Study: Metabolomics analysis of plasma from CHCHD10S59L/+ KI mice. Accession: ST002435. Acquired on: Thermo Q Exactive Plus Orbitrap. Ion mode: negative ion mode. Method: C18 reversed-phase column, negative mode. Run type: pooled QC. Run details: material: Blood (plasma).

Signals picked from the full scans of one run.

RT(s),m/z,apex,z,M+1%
842,512.269,2.8e5,-,-
842,781.221,2.5e5,-,-
842,130.928,1.6e5,-,-
842,100.925,5.8e5,-,-
842,571.342,4.4e5,1,47
842,654.204,3.6e5,1,55
842,417.262,2.4e5,-,-
842,134.864,1.9e5,-,-
842,401.291,1.6e5,-,-
842,131.946,1.5e5,-,-
842,712.231,9.8e5,-,-
842,665.424,6.8e5,-,-
842,585.274,4.0e5,-,-
842,485.397,3.9e5,-,-
842,571.290,3.5e5,-,-
842,514.591,2.7e5,-,-
842,101.023,2.3e5,-,-
842,662.216,2.1e5,-,-
843,299.260,3.2e5,-,-
843,392.291,1.6e5,-,-
843,732.409,2.6e5,-,-
843,690.399,2.0e5,-,-
843,513.983,1.7e5,-,-
844,666.427,1.7e5,-,-
844,584.277,1.1e6,-,-
844,100.932,3.0e5,-,-
844,622.334,1.9e5,-,-
845,370.146,4.2e5,1,27
845,489.363,2.9e5,-,-
845,341.143,8.0e5,1,23
845,241.217,2.6e5,-,-
846,439.163,2.1e5,-,-
846,285.208,5.8e5,1,18
846,428.151,2.2e5,-,-
847,313.239,4.4e5,1,28
847,271.228,4.5e5,-,-
847,427.159,5.6e5,1,24
847,491.323,2.5e5,1,26
848,531.196,3.4e5,-,-
848,457.192,3.0e5,1,40
848,299.223,2.6e5,1,23
848,599.184,2.2e5,-,-
848,463.209,8.5e5,1,31
848,100.932,2.4e5,-,-
848,525.179,1.8e5,1,47
848,592.363,4.0e5,1,43
848,726.458,9.2e5,1,37
848,694.431,3.9e5,1,43
849,403.159,7.0e5,1,35
849,575.183,1.9e5,-,-
849,433.192,4.8e5,1,28
849,507.196,4.6e5,1,22
849,480.311,4.1e5,1,27
849,501.179,3.0e5,1,30
850,439.209,1.1e6,1,26
850,569.167,2.5e5,-,-
850,114.989,2.0e5,-,-
850,432.161,1.7e5,-,-
850,526.352,4.9e5,-,-
850,487.305,1.8e5,-,-
850,299.260,5.7e5,1,23
850,704.416,1.9e5,-,-
851,419.317,6.2e5,1,31
851,401.291,4.6e5,1,30
851,410.195,2.7e5,-,-
851,649.444,2.8e5,1,41
851,461.202,1.7e5,-,-
851,581.456,1.6e5,-,-
851,483.196,8.6e5,1,26
851,477.179,6.7e5,1,23
851,100.932,5.9e5,-,-
851,427.164,3.8e5,-,-
851,325.239,3.6e5,1,20
851,613.154,3.1e5,1,27
851,559.474,1.7e5,1,46
852,551.183,5.2e5,1,23
852,545.167,4.2e5,-,-
852,643.426,2.5e5,1,39
852,331.123,2.2e5,-,-
852,717.431,1.8e5,1,52
852,711.414,1.7e5,-,-
852,619.171,3.0e5,-,-
852,466.167,2.4e5,1,38
852,690.436,2.4e5,1,33
852,687.159,1.7e5,-,-
852,408.162,2.5e5,-,-
852,681.142,1.9e5,1,27
853,354.302,2.2e5,1,31
854,656.886,2.3e5,-,-
855,115.932,3.4e5,-,-
855,508.877,2.5e5,-,-
855,114.933,7.4e5,-,-
855,146.960,4.8e5,-,-
855,115.907,2.6e5,-,-
855,429.301,1.9e5,-,-
856,580.363,1.6e5,1,36
856,433.333,8.4e5,1,28
856,184.915,3.1e5,-,-
856,501.321,2.5e5,1,26
856,328.904,2.4e5,-,-
856,372.902,2.2e5,-,-
856,491.323,3.4e5,1,32
857,327.255,2.5e5,-,-
857,114.989,1.7e5,-,-
857,396.892,2.4e5,-,-
857,514.894,7.6e5,1,11
857,650.869,2.8e5,-,-
857,698.426,2.6e5,-,-
857,576.864,2.2e5,-,-
858,718.857,2.1e5,-,-
858,644.852,1.6e5,-,-
859,847.547,1.8e5,1,68
859,636.389,5.6e5,1,39
859,830.593,2.3e5,-,-
860,552.368,3.8e5,1,37
860,145.923,3.2e5,-,-
860,449.151,2.4e5,-,-
860,341.307,1.7e5,1,21
861,299.223,2.2e5,-,-
861,329.249,7.0e5,1,27
861,313.239,1.6e5,-,-
861,61.987,1.9e5,-,-
861,429.302,1.8e5,-,-
861,722.463,1.7e5,-,-
862,368.318,2.3e5,1,23
862,159.946,1.8e5,-,-
863,173.925,4.6e5,-,-
863,772.326,9.4e5,1,35
863,508.341,7.1e5,1,23
863,558.334,4.9e5,1,36
863,766.309,4.4e5,1,43
863,395.278,4.4e5,1,21
863,640.293,3.7e5,-,-
863,840.313,3.6e5,-,-
863,834.296,2.4e5,-,-
863,146.997,2.4e5,-,-
863,622.374,2.4e5,1,41
863,224.129,1.8e5,-,-
863,626.322,1.7e5,-,-
863,377.273,5.1e5,-,-
863,698.321,4.7e5,1,35
863,654.309,4.1e5,1,43
863,256.156,2.6e5,-,-
863,850.547,2.5e5,-,-
863,832.608,1.7e5,-,-
864,841.317,1.6e5,-,-
864,61.987,2.3e5,-,-
865,442.167,4.2e5,1,26
865,224.185,2.1e5,-,-
865,401.310,2.0e5,1,30
866,595.171,3.7e5,1,24
866,669.432,2.8e5,1,36
866,663.159,2.4e5,-,-
866,353.164,2.0e5,-,-
866,533.456,2.0e5,1,39
866,301.239,1.6e5,-,-
866,453.179,8.5e5,1,23
866,527.184,6.7e5,1,25
866,305.249,6.4e5,1,22
866,521.167,5.3e5,-,-
866,403.164,3.8e5,1,29
866,601.444,3.1e5,1,25
866,663.414,2.6e5,-,-
866,595.426,2.3e5,1,37
866,610.393,2.3e5,1,40
866,341.270,2.3e5,-,-
866,369.214,2.1e5,1,31
866,799.390,1.7e5,1,45
867,589.154,4.9e5,-,-
867,657.142,2.8e5,1,30
867,400.156,2.3e5,-,-
867,731.402,2.2e5,1,31
867,437.201,1.8e5,1,35
867,405.160,1.7e5,-,-
867,664.420,1.6e5,-,-
867,399.255,3.5e5,1,33
868,89.023,9.1e5,1,4
868,384.162,3.1e5,-,-
868,447.333,3.1e5,-,-
868,329.249,5.1e5,1,22
869,498.931,4.4e5,-,-
869,402.302,1.7e5,-,-
869,375.255,4.5e5,1,30
869,698.321,2.8e5,1,41
870,766.309,1.8e5,-,-
871,242.176,2.3e5,-,-
871,678.436,2.3e5,1,37
871,114.933,6.6e5,-,-
871,115.932,3.0e5,-,-
871,281.143,2.4e5,1,17
871,650.869,3.2e5,1,17
872,145.923,2.9e5,-,-
872,351.255,6.9e5,1,25
872,173.926,4.6e5,-,-
872,704.452,2.0e5,1,41
872,576.864,2.2e5,-,-
872,718.857,2.0e5,-,-
872,718.432,1.6e5,-,-
872,594.379,8.7e5,1,37
872,305.249,5.8e5,1,27
